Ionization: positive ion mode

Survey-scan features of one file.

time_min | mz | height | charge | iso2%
17.52 | 273.154 | 4.4e1 | - | -
17.52 | 469.887 | 3.9e1 | - | -
17.52 | 519.419 | 2.7e1 | - | -
17.52 | 509.446 | 2.4e1 | - | -
17.52 | 484.443 | 2.3e1 | - | -
17.52 | 861.606 | 1.5e1 | - | -
17.53 | 582.540 | 7.7e1 | - | -
17.53 | 630.534 | 7.4e1 | - | -
17.53 | 593.521 | 7.2e1 | - | -
17.53 | 1021.540 | 5.4e1 | - | -
17.53 | 657.543 | 4.8e1 | - | -
17.53 | 615.503 | 4.6e1 | - | -
17.53 | 551.499 | 3.8e1 | - | -
17.53 | 498.858 | 3.4e1 | - | -
17.53 | 542.514 | 2.8e1 | - | -
17.54 | 662.604 | 8.1e1 | - | -
17.54 | 644.547 | 7.7e1 | - | -
17.54 | 822.466 | 7.6e1 | 1 | -
17.54 | 579.514 | 6.1e1 | - | -
17.54 | 536.478 | 6.1e1 | - | -
17.54 | 721.655 | 4.1e1 | - | -
17.54 | 533.434 | 3.1e1 | - | -
17.55 | 644.560 | 8.1e1 | - | -
17.55 | 641.531 | 4.8e1 | - | -
17.55 | 182.186 | 4.2e1 | - | -
17.55 | 1022.558 | 3.7e1 | - | -
17.55 | 561.458 | 3.7e1 | - | -
17.55 | 699.602 | 3.1e1 | - | -
17.55 | 506.420 | 2.9e1 | - | -
17.56 | 554.518 | 7.7e1 | - | -
17.56 | 602.511 | 6.8e1 | - | -
17.56 | 642.534 | 4.9e1 | - | -
17.56 | 586.483 | 4.2e1 | - | -
17.56 | 215.121 | 3.7e1 | - | -
17.56 | 518.422 | 2.4e1 | - | -
17.56 | 528.517 | 2.1e1 | - | -
17.56 | 578.521 | 8.2e1 | - | -
17.56 | 621.555 | 7.3e1 | - | -
17.56 | 619.542 | 6.9e1 | - | -
17.56 | 631.532 | 6.6e1 | - | -
17.56 | 649.586 | 6.5e1 | - | -
17.56 | 702.626 | 5.7e1 | - | -
17.56 | 548.479 | 4.7e1 | - | -
17.56 | 532.441 | 3.8e1 | - | -
17.56 | 724.613 | 3.0e1 | - | -
17.56 | 514.509 | 1.7e1 | - | -
17.56 | 442.277 | 1.5e1 | - | -
17.57 | 692.631 | 6.8e1 | - | -
17.57 | 673.581 | 4.0e1 | - | -
17.57 | 762.669 | 3.1e1 | - | -
17.57 | 570.553 | 3.0e1 | - | -
17.57 | 498.466 | 2.7e1 | - | -
17.57 | 304.957 | 2.6e1 | - | -
17.58 | 562.491 | 8.0e1 | - | -
17.58 | 670.572 | 4.7e1 | - | -
17.58 | 102.131 | 4.4e1 | - | -
17.58 | 546.449 | 3.8e1 | - | -
17.58 | 712.597 | 3.1e1 | - | -
17.58 | 539.491 | 3.0e1 | - | -
17.58 | 494.430 | 2.3e1 | - | -
17.58 | 530.440 | 1.4e1 | - | -
17.59 | 593.533 | 7.0e1 | - | -
17.59 | 603.511 | 4.7e1 | - | -
17.59 | 627.512 | 4.4e1 | - | -
17.59 | 491.396 | 1.5e1 | - | -
17.60 | 619.532 | 5.8e1 | - | -
17.60 | 105.960 | 5.6e1 | - | -
17.60 | 645.565 | 4.2e1 | - | -
17.60 | 565.506 | 4.2e1 | - | -
17.60 | 413.252 | 3.9e1 | - | -
17.60 | 229.134 | 3.7e1 | - | -
17.60 | 639.609 | 3.1e1 | - | -
17.60 | 326.868 | 2.6e1 | - | -
17.60 | 715.609 | 1.8e1 | - | -
17.60 | 722.856 | 1.7e1 | - | -
17.61 | 675.582 | 4.5e1 | - | -
17.61 | 559.455 | 3.3e1 | - | -
17.61 | 186.143 | 3.3e1 | - | -
17.61 | 326.860 | 2.9e1 | - | -
17.61 | 555.511 | 2.8e1 | - | -
17.61 | 773.723 | 2.7e1 | - | -
17.61 | 543.412 | 1.7e1 | - | -
17.61 | 492.429 | 1.7e1 | - | -
17.61 | 690.616 | 5.6e1 | - | -
17.61 | 579.508 | 4.8e1 | - | -
17.61 | 229.130 | 4.0e1 | - | -
17.61 | 665.624 | 3.2e1 | - | -
17.61 | 512.481 | 2.7e1 | - | -
17.62 | 651.606 | 4.1e1 | - | -
17.62 | 710.601 | 3.8e1 | - | -
17.63 | 441.272 | 4.7e1 | - | -
17.63 | 722.640 | 4.1e1 | - | -
17.63 | 657.556 | 4.1e1 | - | -
17.63 | 1013.722 | 2.9e1 | - | -
17.63 | 726.631 | 2.1e1 | - | -
17.64 | 582.536 | 6.5e1 | - | -
17.64 | 822.450 | 4.4e1 | - | -
17.64 | 600.502 | 4.3e1 | - | -
17.64 | 510.462 | 3.6e1 | - | -
17.64 | 1346.555 | 2.6e1 | - | -
17.64 | 521.441 | 2.5e1 | - | -
17.64 | 102.094 | 2.1e1 | - | -
17.64 | 1045.672 | 2.1e1 | - | -
17.65 | 736.652 | 4.6e1 | - | -
17.65 | 1074.639 | 4.5e1 | - | -
17.65 | 655.542 | 3.5e1 | - | -
17.65 | 774.608 | 3.0e1 | - | -
17.65 | 533.430 | 2.0e1 | - | -
17.66 | 605.849 | 5.5e1 | - | -
17.66 | 609.556 | 5.0e1 | - | -
17.66 | 591.502 | 4.9e1 | - | -
17.66 | 1022.580 | 4.2e1 | - | -
17.66 | 1142.631 | 4.1e1 | - | -
17.66 | 841.720 | 3.3e1 | - | -
17.67 | 624.580 | 7.5e1 | - | -
17.67 | 676.597 | 6.4e1 | - | -
17.67 | 658.551 | 6.2e1 | - | -
17.67 | 413.241 | 5.1e1 | - | -
17.67 | 708.627 | 5.0e1 | - | -
17.67 | 716.605 | 4.7e1 | - | -
17.67 | 695.606 | 3.9e1 | - | -
17.67 | 674.583 | 8.2e1 | - | -
17.67 | 802.720 | 6.7e1 | - | -
17.67 | 673.821 | 5.6e1 | - | -
17.67 | 574.482 | 4.5e1 | - | -
17.67 | 563.485 | 4.0e1 | - | -
17.67 | 1210.582 | 3.3e1 | - | -
17.67 | 575.470 | 3.1e1 | - | -
17.67 | 709.596 | 3.0e1 | - | -
17.67 | 599.473 | 2.7e1 | - | -
17.67 | 598.769 | 1.8e1 | - | -
17.68 | 741.818 | 5.8e1 | - | -
17.68 | 938.672 | 5.3e1 | - | -
17.68 | 1221.637 | 4.9e1 | 1 | -
17.68 | 441.267 | 4.3e1 | - | -
17.68 | 669.543 | 4.2e1 | - | -
17.68 | 526.482 | 3.3e1 | - | -
17.68 | 572.459 | 3.1e1 | - | -
17.68 | 535.457 | 3.0e1 | - | -
17.68 | 1382.595 | 2.9e1 | - | -
17.68 | 975.732 | 2.6e1 | - | -
17.68 | 1414.530 | 2.4e1 | - | -
17.68 | 1032.651 | 2.2e1 | - | -
17.69 | 1110.690 | 7.4e1 | 1 | -
17.69 | 734.729 | 6.7e1 | - | -
17.69 | 809.793 | 6.6e1 | - | -
17.69 | 1178.666 | 6.2e1 | - | -
17.69 | 877.773 | 5.1e1 | - | -
17.69 | 1006.661 | 5.0e1 | - | -
17.69 | 1278.568 | 3.5e1 | - | -
17.69 | 907.743 | 3.4e1 | - | -
17.69 | 701.622 | 3.3e1 | - | -
17.69 | 711.590 | 2.1e1 | - | -
17.70 | 1110.677 | 6.3e1 | - | -
17.70 | 688.604 | 5.6e1 | - | -
17.70 | 623.573 | 5.6e1 | - | -
17.70 | 560.462 | 5.1e1 | - | -
17.70 | 1246.633 | 4.3e1 | - | -
17.70 | 1013.736 | 4.2e1 | - | -
17.70 | 1142.615 | 3.5e1 | - | -
17.70 | 687.606 | 3.4e1 | - | -
17.70 | 750.701 | 3.2e1 | - | -
17.70 | 586.495 | 3.1e1 | - | -
17.70 | 896.705 | 1.4e1 | - | -
17.71 | 609.565 | 6.4e1 | - | -
17.71 | 945.740 | 4.9e1 | - | -
17.71 | 589.499 | 4.1e1 | - | -
17.71 | 822.467 | 4.1e1 | - | -
17.71 | 1081.699 | 3.8e1 | - | -
17.71 | 1039.632 | 1.7e1 | - | -
17.71 | 585.556 | 1.5e1 | - | -
17.72 | 596.560 | 8.2e1 | - | -
17.72 | 602.509 | 5.5e1 | - | -
17.72 | 675.603 | 3.9e1 | - | -
17.72 | 559.449 | 3.0e1 | - | -
17.72 | 294.930 | 2.1e1 | - | -
17.72 | 800.729 | 1.6e1 | - | -
17.72 | 641.520 | 4.9e1 | - | -
17.72 | 716.638 | 4.8e1 | - | -
17.72 | 570.445 | 1.9e1 | - | -
17.73 | 673.832 | 7.2e1 | - | -
17.73 | 538.488 | 6.3e1 | - | -
17.73 | 700.601 | 5.8e1 | - | -
17.73 | 537.865 | 5.0e1 | - | -
17.73 | 553.500 | 4.5e1 | - | -
17.73 | 615.502 | 4.4e1 | - | -
17.73 | 441.278 | 3.9e1 | - | -
17.73 | 526.489 | 3.5e1 | - | -
17.73 | 508.442 | 3.3e1 | - | -
17.73 | 1149.681 | 3.1e1 | - | -
17.73 | 570.548 | 2.8e1 | - | -
17.73 | 431.886 | 2.5e1 | - | -
17.73 | 505.408 | 2.0e1 | - | -
17.74 | 658.557 | 7.0e1 | - | -
17.74 | 564.505 | 6.5e1 | - | -
17.74 | 741.809 | 6.3e1 | - | -
17.74 | 629.513 | 5.3e1 | - | -
17.74 | 562.480 | 5.1e1 | - | -
17.74 | 655.533 | 4.2e1 | - | -
17.74 | 1210.606 | 3.2e1 | - | -
17.74 | 585.455 | 3.1e1 | - | -
17.74 | 1074.614 | 2.8e1 | - | -
17.74 | 583.441 | 2.5e1 | - | -
17.74 | 1008.703 | 2.0e1 | - | -
17.75 | 664.596 | 8.2e1 | - | -
17.75 | 660.581 | 7.3e1 | - | -
17.75 | 630.541 | 6.5e1 | - | -
17.75 | 595.550 | 5.4e1 | - | -
17.75 | 587.477 | 5.2e1 | - | -
17.75 | 642.537 | 4.2e1 | - | -
17.75 | 510.455 | 3.9e1 | - | -
17.75 | 546.452 | 3.9e1 | - | -
17.75 | 242.913 | 2.5e1 | - | -
17.75 | 533.436 | 2.4e1 | - | -
17.75 | 446.863 | 2.2e1 | - | -
17.75 | 902.644 | 1.7e1 | - | -
17.75 | 492.409 | 1.6e1 | - | -
17.76 | 568.537 | 7.2e1 | - | -
17.76 | 674.597 | 6.5e1 | - | -
17.76 | 680.613 | 6.5e1 | - | -
17.76 | 692.623 | 6.4e1 | - | -
17.76 | 690.618 | 5.9e1 | - | -
17.76 | 540.507 | 5.7e1 | - | -
17.76 | 613.501 | 4.5e1 | - | -
17.76 | 724.630 | 4.1e1 | - | -
17.76 | 537.473 | 3.4e1 | - | -
17.76 | 497.434 | 1.4e1 | - | -
17.77 | 676.600 | 7.5e1 | - | -
17.77 | 582.548 | 7.4e1 | 1 | -
17.77 | 554.512 | 7.3e1 | - | -
17.77 | 644.554 | 6.7e1 | - | -
17.77 | 552.498 | 6.0e1 | - | -
17.77 | 577.496 | 5.4e1 | - | -
17.77 | 809.783 | 5.0e1 | - | -
17.77 | 614.515 | 4.5e1 | - | -
17.77 | 551.490 | 4.1e1 | - | -
17.77 | 685.578 | 3.1e1 | - | -
17.77 | 762.692 | 2.2e1 | - | -
17.77 | 635.825 | 2.2e1 | - | -
17.78 | 590.514 | 7.9e1 | - | -
17.78 | 566.520 | 7.5e1 | - | -
17.78 | 607.542 | 6.9e1 | - | -
17.78 | 616.524 | 6.5e1 | - | -
17.78 | 631.541 | 6.0e1 | - | -
17.78 | 647.565 | 5.7e1 | - | -
17.78 | 670.560 | 4.8e1 | - | -
17.78 | 675.594 | 4.7e1 | - | -
17.78 | 681.541 | 3.7e1 | - | -
17.78 | 498.460 | 2.5e1 | - | -
17.78 | 519.422 | 1.9e1 | - | -
17.78 | 509.447 | 1.7e1 | - | -
17.78 | 604.524 | 8.1e1 | - | -
17.78 | 650.590 | 7.9e1 | - | -
17.78 | 652.603 | 7.8e1 | - | -
17.78 | 621.559 | 7.1e1 | - | -
17.78 | 588.492 | 6.2e1 | - | -
17.78 | 633.555 | 6.1e1 | - | -
17.78 | 623.567 | 6.1e1 | - | -
17.78 | 579.510 | 5.7e1 | - | -
17.78 | 554.523 | 5.3e1 | - | -
17.78 | 643.525 | 5.1e1 | - | -
17.78 | 530.797 | 2.7e1 | - | -
17.78 | 496.432 | 2.7e1 | - | -
17.78 | 508.905 | 1.5e1 | - | -
17.79 | 564.495 | 7.8e1 | - | -
17.79 | 662.608 | 7.1e1 | - | -
17.79 | 591.507 | 6.2e1 | - | -
17.79 | 562.488 | 5.8e1 | - | -
17.79 | 574.482 | 5.0e1 | - | -
17.79 | 586.480 | 4.6e1 | - | -
17.79 | 693.622 | 3.8e1 | - | -
17.79 | 539.493 | 3.4e1 | - | -
17.82 | 190.978 | 5.9e1 | - | -
17.82 | 101.512 | 2.5e1 | - | -
17.83 | 300.875 | 7.2e1 | - | -
17.83 | 102.512 | 6.0e1 | - | -
17.83 | 103.509 | 3.1e1 | - | -
17.83 | 360.788 | 2.8e1 | - | -
17.83 | 423.746 | 2.3e1 | - | -
17.84 | 158.004 | 8.1e1 | - | -
17.84 | 274.849 | 8.1e1 | - | -
17.84 | 139.470 | 1.8e1 | - | -
17.85 | 111.987 | 7.6e1 | - | -
17.85 | 130.010 | 3.0e1 | - | -
17.86 | 171.988 | 4.4e1 | - | -
17.87 | 429.696 | 2.3e1 | - | -
17.88 | 253.897 | 6.5e1 | - | -
17.88 | 413.714 | 3.6e1 | - | -
17.88 | 163.987 | 2.1e1 | - | -
17.89 | 341.795 | 8.0e1 | - | -
17.89 | 254.904 | 7.1e1 | - | -
17.89 | 126.964 | 3.4e1 | - | -
17.89 | 314.801 | 3.2e1 | - | -
17.89 | 174.956 | 2.9e1 | - | -
17.89 | 133.929 | 2.9e1 | - | -
17.89 | 172.954 | 7.6e1 | - | -
17.89 | 131.933 | 5.7e1 | - | -
17.89 | 342.791 | 2.5e1 | - | -
17.90 | 153.952 | 2.1e1 | - | -
17.91 | 301.872 | 2.1e1 | - | -
17.92 | 145.933 | 4.1e1 | - | -
17.92 | 199.983 | 2.6e1 | - | -
17.93 | 112.964 | 6.4e1 | - | -
17.93 | 130.008 | 2.3e1 | - | -
17.93 | 230.881 | 2.1e1 | - | -
17.94 | 453.752 | 6.8e1 | - | -
17.94 | 112.961 | 5.8e1 | - | -
17.94 | 117.940 | 3.0e1 | - | -
17.94 | 217.852 | 1.9e1 | - | -
17.94 | 109.024 | 1.6e1 | - | -
17.94 | 408.766 | 5.4e1 | - | -
17.94 | 145.930 | 4.6e1 | - | -
17.94 | 262.845 | 3.0e1 | - | -
17.95 | 110.523 | 3.3e1 | - | -
17.95 | 270.878 | 2.8e1 | - | -
17.96 | 171.994 | 6.0e1 | - | -
17.96 | 156.971 | 5.0e1 | - | -
17.96 | 143.966 | 3.2e1 | - | -
17.96 | 102.018 | 2.2e1 | - | -
17.97 | 159.966 | 7.5e1 | - | -
17.97 | 147.968 | 6.9e1 | - | -
17.97 | 187.956 | 1.9e1 | - | -
17.97 | 127.462 | 1.4e1 | - | -
17.98 | 139.964 | 4.7e1 | - | -
17.98 | 112.021 | 4.3e1 | - | -
17.99 | 131.971 | 3.0e1 | - | -
17.99 | 134.475 | 1.5e1 | - | -
17.99 | 139.971 | 6.6e1 | - | -
17.99 | 275.879 | 4.1e1 | - | -
18.00 | 210.919 | 3.5e1 | - | -
18.00 | 305.856 | 3.2e1 | - | -
18.00 | 236.934 | 2.0e1 | - | -
18.01 | 185.958 | 3.6e1 | - | -
18.01 | 338.825 | 3.4e1 | - | -
18.01 | 125.473 | 1.8e1 | - | -
18.01 | 605.611 | 1.4e1 | - | -
18.02 | 310.832 | 3.6e1 | - | -
18.02 | 127.457 | 1.5e1 | - | -
18.03 | 169.976 | 3.9e1 | - | -
18.03 | 152.999 | 2.1e1 | - | -
18.04 | 334.855 | 5.8e1 | - | -
18.04 | 165.449 | 3.1e1 | - | -
18.05 | 213.879 | 1.9e1 | - | -
18.05 | 210.915 | 2.6e1 | - | -
18.05 | 158.002 | 2.4e1 | - | -
18.05 | 415.730 | 1.9e1 | - | -
18.06 | 112.959 | 4.7e1 | - | -
18.06 | 259.875 | 3.2e1 | - | -
18.07 | 385.803 | 3.2e1 | - | -
18.08 | 318.770 | 1.4e1 | - | -
18.09 | 171.990 | 3.6e1 | - | -
18.09 | 455.740 | 2.2e1 | - | -
18.10 | 115.969 | 3.8e1 | - | -
18.10 | 117.941 | 2.9e1 | - | -
18.10 | 415.718 | 1.9e1 | - | -
18.10 | 156.968 | 2.9e1 | - | -
18.10 | 149.955 | 2.6e1 | - | -
18.10 | 144.985 | 2.3e1 | - | -
18.10 | 134.475 | 1.5e1 | - | -
18.11 | 363.766 | 3.6e1 | - | -
18.11 | 385.799 | 2.3e1 | - | -
18.12 | 293.830 | 4.4e1 | - | -
18.12 | 126.970 | 2.0e1 | - | -
18.13 | 185.960 | 2.1e1 | - | -
18.14 | 193.919 | 7.3e1 | - | -
18.14 | 114.970 | 6.9e1 | - | -
18.14 | 414.717 | 4.3e1 | - | -
18.14 | 244.862 | 2.2e1 | - | -
18.15 | 363.772 | 3.7e1 | - | -
18.15 | 318.782 | 1.8e1 | - | -
18.16 | 287.879 | 7.9e1 | - | -
18.16 | 115.970 | 3.5e1 | - | -
18.16 | 171.994 | 2.9e1 | - | -
18.16 | 165.448 | 3.7e1 | - | -
18.16 | 100.513 | 1.9e1 | - | -
18.17 | 241.876 | 2.1e1 | - | -
18.17 | 140.962 | 1.9e1 | - | -
18.18 | 142.964 | 7.2e1 | - | -
18.18 | 334.857 | 5.1e1 | - | -
18.18 | 408.765 | 3.9e1 | - | -
18.18 | 153.945 | 1.5e1 | - | -
18.20 | 234.939 | 3.4e1 | - | -
18.21 | 408.757 | 3.2e1 | - | -
18.21 | 144.934 | 1.9e1 | - | -
18.21 | 131.935 | 1.7e1 | - | -
18.23 | 184.977 | 1.9e1 | - | -
18.24 | 263.858 | 3.6e1 | - | -
18.24 | 310.838 | 2.5e1 | - | -
18.24 | 145.928 | 2.2e1 | - | -
18.24 | 276.883 | 1.9e1 | - | -
18.26 | 186.955 | 5.6e1 | - | -
18.27 | 126.970 | 1.6e1 | - | -
18.27 | 139.967 | 7.4e1 | - | -
18.28 | 338.826 | 2.6e1 | - | -
18.28 | 117.939 | 2.5e1 | - | -
18.28 | 318.776 | 1.8e1 | - | -
18.29 | 159.964 | 3.2e1 | - | -
18.29 | 115.970 | 2.9e1 | - | -
18.29 | 304.875 | 1.7e1 | - | -
18.30 | 112.960 | 2.4e1 | - | -
